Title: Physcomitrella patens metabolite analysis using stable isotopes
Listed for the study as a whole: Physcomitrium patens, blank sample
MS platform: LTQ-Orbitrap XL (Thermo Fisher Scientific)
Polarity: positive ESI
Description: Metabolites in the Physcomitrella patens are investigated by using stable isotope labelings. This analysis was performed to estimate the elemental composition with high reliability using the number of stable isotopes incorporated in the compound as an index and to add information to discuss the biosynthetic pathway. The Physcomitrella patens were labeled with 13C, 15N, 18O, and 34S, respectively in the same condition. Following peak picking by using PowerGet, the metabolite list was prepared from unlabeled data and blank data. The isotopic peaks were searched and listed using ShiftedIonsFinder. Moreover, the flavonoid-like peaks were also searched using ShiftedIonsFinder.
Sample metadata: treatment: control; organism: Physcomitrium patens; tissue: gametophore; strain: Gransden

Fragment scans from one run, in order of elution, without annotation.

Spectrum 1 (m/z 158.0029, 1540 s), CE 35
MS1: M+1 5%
++++ (60-100%):
116.9903
+++ (25-60%):
96.9752 107.0533
++ (5-25%):
115.0423
+ (0-5%):
118.0944 139.1032 129.0131

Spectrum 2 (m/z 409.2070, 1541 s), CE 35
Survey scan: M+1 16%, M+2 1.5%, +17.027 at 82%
++++ (60-100%):
391.2407 352.8275
+++ (25-60%):
399.6596 373.0726 391.9546 327.2050 335.0236 367.8100
++ (5-25%):
317.0787 320.3068 277.1958 385.9787 359.2453 269.1370 246.7316 298.3093 294.9849 382.7851 216.9026 322.8295 304.8021 161.1249 364.2575 318.9308 157.1657 347.9355 362.9732 321.2438 299.1011 283.3427 365.2099 342.2475 271.1496 250.9579
+ (0-5%):
338.0462 381.2444

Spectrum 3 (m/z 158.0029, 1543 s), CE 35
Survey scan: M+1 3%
++++ (60-100%):
117.0252
+++ (25-60%):
97.0359 107.0348
++ (5-25%):
115.0286
+ (0-5%):
117.9715 139.0544 128.9811

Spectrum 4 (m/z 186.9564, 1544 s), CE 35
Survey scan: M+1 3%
++++ (60-100%):
145.9377
+++ (25-60%):
115.0555
++ (5-25%):
142.9702 125.0084 97.0196 169.0884 163.9528 129.0402
+ (0-5%):
109.0815 88.1180

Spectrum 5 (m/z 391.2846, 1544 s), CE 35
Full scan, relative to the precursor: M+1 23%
++++ (60-100%):
149.0822
+++ (25-60%):
278.9344
++ (5-25%):
166.9721 260.0919
+ (0-5%):
373.0829 260.8062

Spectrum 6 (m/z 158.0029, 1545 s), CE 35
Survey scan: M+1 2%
++++ (60-100%):
117.0243
+++ (25-60%):
97.0411 107.0633
++ (5-25%):
115.0967
+ (0-5%):
118.1017 129.0350

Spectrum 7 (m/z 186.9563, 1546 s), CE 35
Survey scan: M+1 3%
++++ (60-100%):
145.9433
+++ (25-60%):
115.0818
++ (5-25%):
124.9656 142.9313 97.0076 169.0520 129.0154 163.9755
+ (0-5%):
88.0807

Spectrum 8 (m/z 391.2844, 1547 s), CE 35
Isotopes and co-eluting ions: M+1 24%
++++ (60-100%):
149.1457
+++ (25-60%):
279.0312
++ (5-25%):
167.0667 373.1810 260.0371

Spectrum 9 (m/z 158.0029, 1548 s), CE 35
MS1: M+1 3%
++++ (60-100%):
117.0055
+++ (25-60%):
97.0219
++ (5-25%):
106.9930 115.0485
+ (0-5%):
118.0322 139.0837 128.9689

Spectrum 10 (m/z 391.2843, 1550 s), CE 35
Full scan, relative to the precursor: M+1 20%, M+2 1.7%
++++ (60-100%):
149.0786
+++ (25-60%):
279.0440
++ (5-25%):
167.0175 259.7736 373.1509
+ (0-5%):
278.2786

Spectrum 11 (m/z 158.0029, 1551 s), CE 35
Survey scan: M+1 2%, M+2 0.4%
++++ (60-100%):
117.0144
+++ (25-60%):
97.0181 107.0081
++ (5-25%):
115.0847 139.0880
+ (0-5%):
118.0869 128.9181

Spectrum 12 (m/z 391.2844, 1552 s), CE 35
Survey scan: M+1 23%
++++ (60-100%):
149.0654
+++ (25-60%):
278.9048 167.1183
++ (5-25%):
373.2153
+ (0-5%):
278.1968

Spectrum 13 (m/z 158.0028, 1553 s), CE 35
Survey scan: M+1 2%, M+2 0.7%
++++ (60-100%):
117.0583
+++ (25-60%):
97.0504 107.0269
++ (5-25%):
114.9660 118.0234
+ (0-5%):
139.0851 129.0149

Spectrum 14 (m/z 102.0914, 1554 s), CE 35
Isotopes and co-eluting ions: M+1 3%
++++ (60-100%):
81.5957
+++ (25-60%):
60.1551 90.4750
+ (0-5%):
74.1626

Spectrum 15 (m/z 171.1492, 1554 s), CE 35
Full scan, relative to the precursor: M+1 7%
++++ (60-100%):
72.1035
+++ (25-60%):
153.0282 130.0610
++ (5-25%):
143.1828 125.0093 101.1314
+ (0-5%):
113.0127 156.0701

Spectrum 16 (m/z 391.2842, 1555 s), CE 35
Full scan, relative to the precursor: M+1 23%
++++ (60-100%):
149.0601
+++ (25-60%):
278.8751 167.0576
++ (5-25%):
373.1505 349.8660
+ (0-5%):
382.0632 278.0926

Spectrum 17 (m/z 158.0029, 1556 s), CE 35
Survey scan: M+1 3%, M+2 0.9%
++++ (60-100%):
117.0110
+++ (25-60%):
97.0179 107.0333
++ (5-25%):
115.0327
+ (0-5%):
118.1111 139.0887 128.9812

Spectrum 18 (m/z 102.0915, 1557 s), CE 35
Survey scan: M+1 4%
++++ (60-100%):
102.0935 85.0789
+++ (25-60%):
99.0931
++ (5-25%):
70.0220 90.9766
+ (0-5%):
87.0331 71.0977

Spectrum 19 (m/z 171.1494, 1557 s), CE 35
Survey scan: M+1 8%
++++ (60-100%):
89.1197
++ (5-25%):
153.1730
+ (0-5%):
130.0814

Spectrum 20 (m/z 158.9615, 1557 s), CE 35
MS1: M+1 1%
++++ (60-100%):
97.0293
++ (5-25%):
115.0557 116.9983 118.0861 129.0330
+ (0-5%):
100.9816 106.9978

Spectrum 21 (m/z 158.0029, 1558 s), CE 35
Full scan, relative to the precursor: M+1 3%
++++ (60-100%):
117.0296
+++ (25-60%):
97.0237
++ (5-25%):
107.0197 115.0265
+ (0-5%):
118.0009 129.1144

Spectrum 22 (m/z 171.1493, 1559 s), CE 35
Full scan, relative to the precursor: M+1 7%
++++ (60-100%):
153.1892
+++ (25-60%):
130.0920
++ (5-25%):
143.0735 111.1356 150.0235 109.0492 152.1824 141.1241
+ (0-5%):
156.1526 154.1767 85.0902 126.9565 128.1149 130.9487

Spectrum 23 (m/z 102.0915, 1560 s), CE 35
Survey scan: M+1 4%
++++ (60-100%):
98.9874 84.0439
+++ (25-60%):
88.9041

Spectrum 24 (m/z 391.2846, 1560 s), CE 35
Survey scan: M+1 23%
++++ (60-100%):
149.0715
+++ (25-60%):
278.8368 166.9707
+ (0-5%):
372.7667 260.0233

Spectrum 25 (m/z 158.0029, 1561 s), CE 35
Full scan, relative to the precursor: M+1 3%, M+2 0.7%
++++ (60-100%):
117.0298
+++ (25-60%):
97.0551
++ (5-25%):
107.1066 115.1063
+ (0-5%):
118.0273 129.0262 139.1355

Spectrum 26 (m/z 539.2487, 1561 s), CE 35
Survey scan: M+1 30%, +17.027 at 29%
++++ (60-100%):
291.1659
++ (5-25%):
273.1050 520.8145 503.0032
+ (0-5%):
255.1716 215.1766

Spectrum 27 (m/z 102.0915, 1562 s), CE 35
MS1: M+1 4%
++++ (60-100%):
81.6586
+++ (25-60%):
90.4024 60.1331
+ (0-5%):
74.2157

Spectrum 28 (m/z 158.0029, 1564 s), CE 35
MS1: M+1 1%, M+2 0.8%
++++ (60-100%):
117.0072
+++ (25-60%):
107.0796

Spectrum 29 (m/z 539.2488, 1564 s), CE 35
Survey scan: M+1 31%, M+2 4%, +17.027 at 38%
++++ (60-100%):
291.1874
++ (5-25%):
520.9690 273.2085 502.9423 255.2210
+ (0-5%):
493.2791 197.0866 215.1314

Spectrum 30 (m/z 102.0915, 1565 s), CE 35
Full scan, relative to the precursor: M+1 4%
++++ (60-100%):
81.6968
+++ (25-60%):
90.4790 60.1503
++ (5-25%):
89.8584
+ (0-5%):
74.2066
